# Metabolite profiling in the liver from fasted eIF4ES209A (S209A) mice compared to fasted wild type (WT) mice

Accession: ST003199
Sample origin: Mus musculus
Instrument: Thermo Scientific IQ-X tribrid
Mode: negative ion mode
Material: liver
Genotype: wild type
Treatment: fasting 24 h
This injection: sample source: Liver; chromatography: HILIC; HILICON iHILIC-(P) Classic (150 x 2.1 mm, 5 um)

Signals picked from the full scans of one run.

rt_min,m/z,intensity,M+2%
8.74,290.968,1.0e4,-
8.74,335.966,1.0e4,-
8.74,488.877,9.2e3,-
8.74,643.955,8.7e3,-
8.76,96.966,5.0e4,-
8.76,96.974,3.0e4,-
8.76,275.017,1.6e4,-
8.76,78.956,1.2e4,-
8.79,230.997,7.8e4,-
8.79,163.025,2.6e4,-
8.79,414.846,1.8e4,-
8.79,216.981,9.2e3,-
8.82,118.952,2.2e4,-
8.82,512.823,2.0e4,-
8.82,279.072,1.5e4,-
8.84,96.960,3.9e4,-
8.84,412.882,3.0e4,-
8.87,302.065,1.9e4,-
8.87,230.991,9.0e3,-
8.90,322.045,1.5e5,-
8.90,275.021,3.7e4,-
8.90,420.021,3.3e4,-
8.90,331.948,2.7e4,-
8.92,71.014,1.2e5,-
8.92,349.022,9.7e4,-
8.92,314.905,5.6e4,-
8.92,78.961,4.6e4,-
8.92,303.131,4.3e4,-
8.92,78.961,3.4e4,-
8.92,72.993,2.9e4,-
8.92,405.948,2.6e4,-
8.92,197.895,2.2e4,-
8.92,610.166,2.1e4,-
8.92,98.967,1.9e4,-
8.92,227.032,1.9e4,-
8.92,755.074,1.6e4,-
8.92,348.025,1.5e4,-
8.92,136.962,1.2e4,-
8.92,194.900,1.2e4,-
8.92,288.120,1.1e4,-
8.95,356.999,4.8e4,-
8.95,304.992,9.2e3,-
8.97,75.009,9.0e4,-
8.97,422.026,6.6e4,-
8.97,479.948,4.1e4,-
8.97,560.140,2.0e4,-
8.97,221.060,1.6e4,-
8.97,467.044,1.3e4,-
8.97,279.566,9.0e3,-
9.00,404.014,1.0e5,-
9.00,79.957,2.2e4,-
9.00,172.955,2.0e4,-
9.00,361.008,2.0e4,-
9.00,182.997,1.3e4,-
9.00,135.038,1.2e4,-
9.00,261.038,1.1e4,-
9.03,80.965,1.2e5,-
9.03,306.940,7.7e4,-
9.03,662.988,1.6e4,-
9.03,135.025,1.6e4,-
9.03,738.983,1.2e4,-
9.03,265.056,1.2e4,-
9.05,74.025,1.3e5,-
9.05,387.117,8.6e4,-
9.05,189.052,2.9e4,-
9.05,411.059,2.1e4,-
9.05,217.119,1.5e4,-
9.05,135.024,1.2e4,-
9.05,166.975,1.0e4,-
9.08,274.141,3.3e4,-
9.08,314.019,2.2e4,-
9.08,351.057,2.0e4,-
9.08,727.111,1.9e4,-
9.08,231.135,1.5e4,-
9.08,749.093,1.0e4,-
9.11,241.012,5.9e4,-
9.11,387.010,4.9e4,-
9.11,296.008,3.9e4,-
9.11,289.140,2.4e4,-
9.11,308.081,1.4e4,-
9.11,497.055,1.3e4,-
9.11,378.098,1.2e4,-
9.11,388.958,1.2e4,-
9.11,198.992,1.1e4,-
9.11,280.013,9.3e3,-
9.11,369.070,8.5e3,-
9.13,535.037,1.0e5,-
9.13,308.099,4.3e4,-
9.13,168.991,3.1e4,-
9.13,300.039,2.3e4,-
9.13,251.104,2.1e4,-
9.13,199.001,1.9e4,-
9.13,207.114,1.9e4,-
9.13,188.056,1.2e4,-
9.13,204.999,8.6e3,-
9.16,253.086,8.3e4,-
9.16,91.030,5.7e4,-
9.16,264.055,2.7e4,-
9.16,254.034,1.5e4,-
9.16,319.043,8.7e3,-
